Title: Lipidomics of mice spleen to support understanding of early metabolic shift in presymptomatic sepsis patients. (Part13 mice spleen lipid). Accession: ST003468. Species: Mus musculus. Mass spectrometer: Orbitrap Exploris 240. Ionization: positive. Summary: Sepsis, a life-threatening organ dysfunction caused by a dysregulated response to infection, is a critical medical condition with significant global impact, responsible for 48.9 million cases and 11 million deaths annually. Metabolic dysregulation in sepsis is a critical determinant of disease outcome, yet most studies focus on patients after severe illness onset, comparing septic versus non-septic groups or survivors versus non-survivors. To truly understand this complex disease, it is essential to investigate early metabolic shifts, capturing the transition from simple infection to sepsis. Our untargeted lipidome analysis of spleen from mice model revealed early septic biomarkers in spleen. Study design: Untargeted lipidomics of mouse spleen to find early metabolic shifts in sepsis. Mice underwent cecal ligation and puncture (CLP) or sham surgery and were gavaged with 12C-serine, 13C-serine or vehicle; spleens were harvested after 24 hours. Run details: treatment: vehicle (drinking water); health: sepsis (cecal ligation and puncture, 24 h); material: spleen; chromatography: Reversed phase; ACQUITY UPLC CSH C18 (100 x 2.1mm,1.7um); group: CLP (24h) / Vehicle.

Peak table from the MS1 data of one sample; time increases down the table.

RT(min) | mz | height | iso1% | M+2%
9.06 | 954.281 | 1.9e6 | 78 | 62
9.06 | 910.219 | 1.3e6 | 66 | -
9.06 | 968.296 | 8.9e5 | 70 | 60
9.06 | 872.556 | 8.3e5 | 69 | 37
9.06 | 985.310 | 8.2e5 | - | -
9.06 | 1100.268 | 6.1e5 | - | -
9.06 | 908.239 | 5.4e5 | - | -
9.06 | 955.153 | 4.0e5 | - | -
9.06 | 1474.064 | 3.5e5 | - | -
9.08 | 714.250 | 2.4e6 | 60 | 52
9.08 | 1048.203 | 1.2e6 | 52 | -
9.08 | 909.227 | 7.3e5 | - | -
9.08 | 802.162 | 6.7e5 | 62 | 39
9.08 | 806.567 | 3.7e5 | - | -
9.08 | 933.201 | 3.1e5 | 84 | -
9.10 | 1458.089 | 1.3e6 | 93 | 63
9.11 | 702.212 | 3.9e5 | - | -
9.12 | 834.497 | 5.3e5 | - | -
9.12 | 808.662 | 5.2e5 | - | -
9.12 | 887.509 | 3.3e5 | - | -
9.13 | 754.541 | 2.7e6 | 57 | -
9.13 | 734.705 | 1.1e6 | - | -
9.13 | 825.544 | 7.0e5 | - | -
9.13 | 918.523 | 6.4e5 | - | -
9.13 | 793.625 | 3.6e5 | - | -
9.14 | 745.558 | 2.0e6 | 100 | -
9.14 | 768.553 | 1.4e6 | 75 | 39
9.14 | 203.086 | 1.2e6 | - | -
9.14 | 1128.314 | 5.5e5 | 150 | -
9.14 | 1150.302 | 4.4e5 | - | -
9.15 | 1484.105 | 2.6e6 | 93 | 48
9.15 | 819.524 | 9.0e5 | - | -
9.15 | 792.553 | 8.1e5 | - | -
9.15 | 735.683 | 7.9e5 | - | -
9.15 | 893.540 | 7.2e5 | - | -
9.15 | 1479.132 | 6.4e5 | 148 | -
9.15 | 961.528 | 5.2e5 | - | -
9.15 | 1162.298 | 5.1e5 | - | -
9.15 | 751.592 | 3.9e5 | - | -
9.15 | 482.406 | 3.6e5 | - | -
9.15 | 891.540 | 2.9e5 | - | -
9.16 | 860.615 | 3.2e6 | 51 | 24
9.16 | 1047.201 | 2.1e6 | - | -
9.16 | 735.503 | 1.9e6 | - | -
9.16 | 1112.338 | 1.4e6 | 115 | -
9.16 | 1120.322 | 1.1e6 | 145 | -
9.16 | 807.661 | 9.4e5 | - | -
9.16 | 761.534 | 8.5e5 | 67 | -
9.16 | 787.540 | 8.5e5 | 81 | -
9.16 | 1154.818 | 7.3e5 | - | -
9.16 | 1185.809 | 6.4e5 | - | -
9.16 | 755.046 | 5.1e5 | - | -
9.16 | 227.449 | 4.3e5 | - | -
9.16 | 451.741 | 3.2e5 | - | -
9.17 | 753.548 | 2.0e6 | 79 | -
9.17 | 824.542 | 1.4e6 | - | -
9.17 | 386.762 | 1.0e6 | 52 | -
9.17 | 1490.114 | 9.0e5 | 92 | -
9.17 | 1123.332 | 6.5e5 | 127 | -
9.17 | 814.513 | 5.5e5 | - | -
9.17 | 823.635 | 5.3e5 | - | -
9.17 | 227.452 | 3.8e5 | - | -
9.17 | 1131.822 | 3.7e5 | - | -
9.17 | 832.580 | 3.4e5 | - | -
9.17 | 808.495 | 3.1e5 | - | -
9.18 | 1146.328 | 1.1e6 | 150 | -
9.18 | 841.527 | 6.9e5 | 63 | -
9.18 | 203.081 | 6.6e5 | - | -
9.18 | 890.529 | 6.2e5 | - | -
9.18 | 892.537 | 4.6e5 | - | -
9.18 | 368.425 | 2.7e5 | - | -
9.20 | 818.524 | 1.9e6 | - | -
9.20 | 886.512 | 5.8e5 | - | -
9.20 | 526.432 | 3.1e5 | - | -
9.21 | 757.051 | 1.8e6 | - | -
9.22 | 821.626 | 2.2e6 | 33 | -
9.22 | 862.554 | 3.5e5 | - | -
9.22 | 597.243 | 2.7e5 | - | -
9.23 | 595.246 | 1.0e6 | - | -
9.23 | 762.549 | 4.8e5 | - | -
9.23 | 780.558 | 4.0e5 | - | -
9.24 | 490.425 | 1.5e6 | 36 | -
9.24 | 792.588 | 1.1e6 | 40 | -
9.24 | 473.399 | 7.9e5 | 37 | -
9.24 | 803.549 | 3.5e5 | - | -
9.25 | 546.488 | 8.4e5 | - | -
9.25 | 858.601 | 4.1e5 | 59 | -
9.26 | 896.185 | 8.6e5 | - | -
9.26 | 596.243 | 6.9e5 | - | -
9.26 | 518.458 | 5.8e5 | 27 | -
9.26 | 532.473 | 4.3e5 | - | -
9.26 | 950.246 | 3.3e5 | - | -
9.26 | 952.247 | 2.8e5 | 58 | -
9.27 | 594.243 | 1.9e6 | - | -
9.27 | 894.185 | 1.0e6 | - | -
9.28 | 1494.150 | 3.4e5 | - | -
9.29 | 897.185 | 5.3e5 | - | -
9.31 | 563.466 | 3.0e5 | - | -
9.32 | 820.204 | 4.2e5 | 83 | -
9.32 | 1199.773 | 3.4e5 | 79 | -
